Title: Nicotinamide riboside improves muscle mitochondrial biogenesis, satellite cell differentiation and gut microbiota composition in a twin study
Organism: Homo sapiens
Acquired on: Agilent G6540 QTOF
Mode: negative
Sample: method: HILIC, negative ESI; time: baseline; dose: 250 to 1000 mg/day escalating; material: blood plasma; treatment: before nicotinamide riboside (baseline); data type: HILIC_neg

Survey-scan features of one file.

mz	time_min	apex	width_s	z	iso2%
356.995	10.81	2.0e3	6	-	-
452.997	10.81	1.9e3	8	-	-
258.994	10.81	1.3e3	7	-	-
896.998	10.81	1.2e3	6	-	-
568.992	10.82	1.8e3	6	-	-
324.991	10.82	1.7e3	19	-	-
404.996	10.82	1.3e3	21	-	-
226.994	10.83	1.6e3	6	-	-
540.989	10.83	1.5e3	14	-	-
362.992	10.83	1.4e3	15	-	-
676.997	10.83	1.2e3	81	-	-
304.995	10.83	1.2e3	7	-	-
388.992	10.84	1.9e3	26	-	-
336.989	10.84	1.5e3	9	-	-
478.989	10.84	1.4e3	5	-	-
644.991	10.84	1.4e3	8	-	-
628.994	10.84	1.3e3	5	-	-
236.981	10.84	1.2e3	14	-	-
490.987	10.85	1.5e3	4	-	-
909.003	10.85	1.2e3	4	-	-
280.989	10.86	1.5e3	6	-	-
608.990	10.86	1.2e3	7	-	-
314.990	10.87	1.8e3	31	-	-
330.989	10.87	1.6e3	18	-	-
622.994	10.87	1.5e3	12	-	-
378.995	10.87	1.4e3	30	-	-
748.993	10.87	1.2e3	9	-	-
763.002	10.88	1.2e3	6	-	-
354.991	10.89	1.7e3	9	-	-
524.994	10.89	1.6e3	15	-	-
560.991	10.89	1.5e3	6	-	-
274.993	10.89	1.2e3	19	-	-
795.001	10.89	1.2e3	12	-	-
338.993	10.90	2.1e3	24	-	-
412.990	10.90	1.7e3	12	-	-
272.994	10.90	1.4e3	6	-	-
534.990	10.90	1.4e3	13	-	-
670.996	10.90	1.4e3	17	-	-
724.999	10.90	1.4e3	16	-	-
578.998	10.91	1.6e3	11	-	-
450.994	10.92	2.0e3	5	-	-
496.993	10.92	1.8e3	13	-	-
833.001	10.92	1.3e3	20	-	-
851.005	10.92	1.1e3	14	-	-
606.990	10.93	1.4e3	15	-	-
336.992	10.93	1.4e3	6	-	-
886.991	10.93	1.3e3	9	-	-
816.992	10.93	1.2e3	9	-	-
430.992	10.94	1.7e3	13	-	-
917.000	10.94	1.3e3	17	-	-
921.013	10.94	1.2e3	7	-	-
478.995	10.95	2.0e3	17	-	-
352.992	10.95	1.8e3	12	-	-
298.995	10.95	1.8e3	10	-	-
624.992	10.95	1.7e3	13	-	-
498.996	10.96	2.0e3	12	-	-
280.987	10.96	2.0e3	12	-	-
320.993	10.96	1.8e3	11	-	-
702.994	10.96	1.7e3	10	-	-
819.005	10.96	1.4e3	16	-	-
919.002	10.96	1.3e3	28	-	-
316.991	10.97	2.0e3	53	-	-
296.997	10.97	2.0e3	9	-	-
878.998	10.97	1.3e3	12	-	-
835.004	10.97	1.3e3	12	-	-
997.009	10.97	1.2e3	9	-	-
911.003	10.98	1.5e3	13	-	-
254.991	10.98	1.5e3	22	-	-
788.996	10.98	1.4e3	17	-	-
394.987	10.99	2.1e3	12	-	-
506.992	10.99	2.1e3	20	-	-
286.978	10.99	1.7e3	11	-	-
522.992	11.00	2.1e3	15	-	-
548.997	11.00	2.0e3	20	-	-
414.997	11.00	1.6e3	8	-	-
400.992	11.01	2.0e3	17	-	-
460.993	11.01	1.8e3	23	-	-
590.992	11.01	1.8e3	18	-	-
278.990	11.01	1.8e3	22	-	-
378.991	11.01	1.7e3	10	-	-
352.986	11.01	1.6e3	7	-	-
625.001	11.01	1.5e3	5	-	-
328.994	11.01	1.3e3	4	-	-
540.994	11.02	2.1e3	14	-	-
486.995	11.02	2.0e3	27	-	-
937.004	11.02	1.4e3	23	-	-
494.987	11.03	2.1e3	13	-	-
678.995	11.03	1.8e3	22	-	-
724.996	11.03	1.7e3	13	-	-
670.997	11.04	1.9e3	32	-	-
618.997	11.04	1.8e3	19	-	-
716.997	11.04	1.8e3	26	-	-
208.986	11.04	1.8e3	10	-	-
304.994	11.04	1.7e3	9	-	-
993.007	11.04	1.3e3	33	-	-
342.988	11.05	2.1e3	21	-	-
360.988	11.05	1.5e3	8	-	-
1034.996	11.05	1.4e3	17	-	-
648.996	11.06	2.0e3	39	-	-
362.989	11.06	2.0e3	9	-	-
